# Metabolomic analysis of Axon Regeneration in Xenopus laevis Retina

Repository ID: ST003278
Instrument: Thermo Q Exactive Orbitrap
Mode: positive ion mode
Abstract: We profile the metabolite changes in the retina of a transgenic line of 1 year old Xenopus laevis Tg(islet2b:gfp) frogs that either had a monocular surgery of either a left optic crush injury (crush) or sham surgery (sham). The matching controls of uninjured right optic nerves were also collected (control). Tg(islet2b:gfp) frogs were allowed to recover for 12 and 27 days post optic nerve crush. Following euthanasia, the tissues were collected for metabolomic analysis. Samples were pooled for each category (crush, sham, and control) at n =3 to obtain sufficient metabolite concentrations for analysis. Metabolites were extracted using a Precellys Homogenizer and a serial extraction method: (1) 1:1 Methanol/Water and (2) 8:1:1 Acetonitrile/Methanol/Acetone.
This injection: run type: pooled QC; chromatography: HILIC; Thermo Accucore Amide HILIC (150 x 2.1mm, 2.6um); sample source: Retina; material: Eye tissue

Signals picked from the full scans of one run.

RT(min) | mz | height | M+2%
1.84 | 282.315 | 9.7e5 | -
1.84 | 331.209 | 9.0e5 | -
1.84 | 299.313 | 7.5e5 | -
1.84 | 610.371 | 6.5e5 | -
1.84 | 233.201 | 6.5e5 | -
1.84 | 106.046 | 6.3e5 | -
1.84 | 346.310 | 6.1e5 | -
1.84 | 121.016 | 4.7e5 | -
1.84 | 321.131 | 4.7e5 | -
1.84 | 69.045 | 4.5e5 | -
1.84 | 88.113 | 4.0e5 | -
1.84 | 284.323 | 3.7e5 | -
1.84 | 146.117 | 3.7e5 | -
1.84 | 326.253 | 3.6e5 | -
1.84 | 527.274 | 3.5e5 | -
1.84 | 278.067 | 3.4e5 | -
1.84 | 348.326 | 3.4e5 | -
1.84 | 284.324 | 3.3e5 | -
1.84 | 141.139 | 3.2e5 | -
1.84 | 537.339 | 3.1e5 | -
1.84 | 587.274 | 3.1e5 | -
1.84 | 270.279 | 2.9e5 | -
1.84 | 284.338 | 2.8e5 | -
1.84 | 631.300 | 2.7e5 | -
1.84 | 361.365 | 2.7e5 | -
1.84 | 742.449 | 2.7e5 | -
1.84 | 553.313 | 2.6e5 | -
1.84 | 366.292 | 2.6e5 | -
1.84 | 398.241 | 2.6e5 | -
1.84 | 675.326 | 2.5e5 | -
1.84 | 296.294 | 2.4e5 | -
1.84 | 306.160 | 2.4e5 | -
1.84 | 641.366 | 2.4e5 | -
1.84 | 541.262 | 2.1e5 | -
1.84 | 242.284 | 2.0e5 | -
1.84 | 567.348 | 2.0e5 | -
1.84 | 615.327 | 2.0e5 | -
1.84 | 81.988 | 2.0e5 | -
1.84 | 546.399 | 2.0e5 | -
1.84 | 523.322 | 1.8e5 | -
1.84 | 659.352 | 1.7e5 | -
1.84 | 399.308 | 1.6e5 | -
1.84 | 429.318 | 1.6e5 | -
1.84 | 487.360 | 1.6e5 | -
1.84 | 496.094 | 1.6e5 | -
1.84 | 312.362 | 1.5e5 | -
1.84 | 289.141 | 1.5e5 | -
1.84 | 341.266 | 1.5e5 | -
1.84 | 502.373 | 1.5e5 | -
1.84 | 457.276 | 1.4e5 | -
1.84 | 669.417 | 1.4e5 | -
1.84 | 374.341 | 1.4e5 | -
1.84 | 306.306 | 1.4e5 | -
1.84 | 507.329 | 1.4e5 | -
1.84 | 91.055 | 1.2e5 | -
1.84 | 385.292 | 1.2e5 | -
1.84 | 485.245 | 1.0e5 | -
1.84 | 582.369 | 9.9e4 | -
1.84 | 371.276 | 9.8e4 | -
1.84 | 517.370 | 9.4e4 | -
1.84 | 655.381 | 9.1e4 | -
1.84 | 407.049 | 8.9e4 | -
1.84 | 327.381 | 8.8e4 | -
1.84 | 163.001 | 8.7e4 | -
1.84 | 573.297 | 8.3e4 | -
1.84 | 303.141 | 8.2e4 | -
1.84 | 309.227 | 7.8e4 | -
1.84 | 99.056 | 7.1e4 | -
1.84 | 123.972 | 7.0e4 | -
1.84 | 144.138 | 6.7e4 | -
1.86 | 82.053 | 5.4e5 | -
1.93 | 284.206 | 1.4e6 | -
1.93 | 69.045 | 1.4e6 | -
1.93 | 444.331 | 1.2e6 | -
1.93 | 88.113 | 1.0e6 | -
1.93 | 182.190 | 9.7e5 | -
1.93 | 100.112 | 9.2e5 | -
1.93 | 328.232 | 7.7e5 | -
1.93 | 97.040 | 6.1e5 | -
1.93 | 334.337 | 5.9e5 | -
1.93 | 301.204 | 5.7e5 | -
1.93 | 380.336 | 5.5e5 | -
1.93 | 433.283 | 4.5e5 | -
1.93 | 523.322 | 4.5e5 | -
1.93 | 97.076 | 4.4e5 | -
1.93 | 432.237 | 4.4e5 | -
1.93 | 477.309 | 4.3e5 | -
1.93 | 326.157 | 3.8e5 | -
1.93 | 372.259 | 3.7e5 | -
1.93 | 565.362 | 3.6e5 | -
1.93 | 399.250 | 3.2e5 | -
1.93 | 309.246 | 3.0e5 | -
1.93 | 604.353 | 2.8e5 | -
1.93 | 574.910 | 2.7e5 | -
1.93 | 408.368 | 2.7e5 | -
1.93 | 279.101 | 2.5e5 | -
1.93 | 468.440 | 2.4e5 | -
1.93 | 633.296 | 2.3e5 | -
1.93 | 545.245 | 2.0e5 | -
1.93 | 342.212 | 2.0e5 | -
